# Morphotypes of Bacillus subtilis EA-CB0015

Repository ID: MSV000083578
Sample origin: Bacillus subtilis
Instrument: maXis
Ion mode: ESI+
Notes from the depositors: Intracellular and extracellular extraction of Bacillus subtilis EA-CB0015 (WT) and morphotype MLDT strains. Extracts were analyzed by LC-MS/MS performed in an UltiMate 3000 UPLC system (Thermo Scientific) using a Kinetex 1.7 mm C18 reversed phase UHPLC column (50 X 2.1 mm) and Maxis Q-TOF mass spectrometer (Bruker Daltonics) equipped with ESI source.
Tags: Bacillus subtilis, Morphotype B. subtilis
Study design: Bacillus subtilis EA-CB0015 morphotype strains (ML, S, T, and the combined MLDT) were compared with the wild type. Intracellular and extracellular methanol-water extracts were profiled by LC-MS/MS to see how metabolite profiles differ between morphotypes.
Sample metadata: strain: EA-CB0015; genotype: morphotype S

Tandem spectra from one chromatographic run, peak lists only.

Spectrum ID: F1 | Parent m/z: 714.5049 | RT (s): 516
537.487=1000
559.474=571
657.447=510
195.001=453
538.495=256
120.967=235
178.025=228
658.442=205
560.469=198
714.497=163
539.498=156
198.970=125
659.450=106
419.224=102

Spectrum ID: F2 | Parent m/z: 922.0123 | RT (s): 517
922.011=1000
537.488=138
215.098=62
253.256=61
226.877=58
343.142=54
124.067=53
207.221=53
763.238=52
196.081=51
195.006=50
255.115=49
675.502=49
419.332=48

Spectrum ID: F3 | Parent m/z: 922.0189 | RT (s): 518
922.011=1000
537.487=110
198.972=75
509.467=73
123.038=67
195.004=65
538.492=64
552.120=62
254.881=58
694.438=58
118.090=56
503.405=56
677.995=55
285.899=50

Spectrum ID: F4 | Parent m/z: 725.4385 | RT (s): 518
198.975=1000
725.436=559
551.502=385
509.457=282
537.487=278
109.103=244
216.986=185
510.457=183
552.503=152
538.495=135
313.259=119
722.484=112
299.264=109
355.280=100

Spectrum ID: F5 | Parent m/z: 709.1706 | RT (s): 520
537.486=1000
707.169=737
709.169=492
538.490=274
195.004=274
299.255=80
313.271=71
239.235=67
356.067=60
539.497=55
299.065=54
151.148=50
300.261=49
537.411=48

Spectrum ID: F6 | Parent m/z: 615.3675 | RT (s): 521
133.104=1000
147.085=169
149.097=127
256.262=64
134.105=48
191.103=47
105.069=43
133.068=34
95.055=33
215.129=26
127.077=26
193.081=26
107.092=25
182.091=22

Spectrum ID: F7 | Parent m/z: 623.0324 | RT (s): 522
540.005=1000
623.032=857
477.987=394
558.017=329
393.970=239
455.987=218
475.992=214
331.951=158
413.975=155
415.972=149
541.008=140
289.944=102
457.983=87
351.959=69

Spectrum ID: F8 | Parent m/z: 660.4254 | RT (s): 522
133.103=1000
147.081=388
149.099=198
319.186=153
134.102=97
155.106=77
523.474=74
187.112=67
105.075=62
255.173=62
154.096=62
95.088=58
153.089=55
150.099=54

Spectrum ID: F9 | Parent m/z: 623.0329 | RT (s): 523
540.005=1000
623.033=837
477.988=375
558.016=323
393.970=277
475.991=250
455.984=228
413.977=162
331.952=147
415.972=139
541.007=126
351.960=107
289.942=96
457.985=73

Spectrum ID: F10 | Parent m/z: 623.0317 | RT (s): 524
540.005=1000
623.033=876
477.987=364
558.016=309
393.969=265
475.993=243
455.987=190
415.973=175
413.975=158
331.953=138
541.009=135
351.957=103
289.942=85
457.978=73

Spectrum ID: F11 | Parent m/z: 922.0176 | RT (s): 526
922.014=1000
415.170=599
471.233=235
416.177=210
527.303=173
259.169=138
509.446=124
753.468=113
472.227=105
205.120=103
472.259=100
528.286=86
581.249=80
374.159=79

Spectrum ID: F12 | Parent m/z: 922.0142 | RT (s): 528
922.016=1000
415.180=197
537.484=184
509.455=172
416.168=128
753.483=112
471.252=107
675.367=101
582.249=89
198.973=87
195.003=81
538.495=74
118.088=70
255.096=70
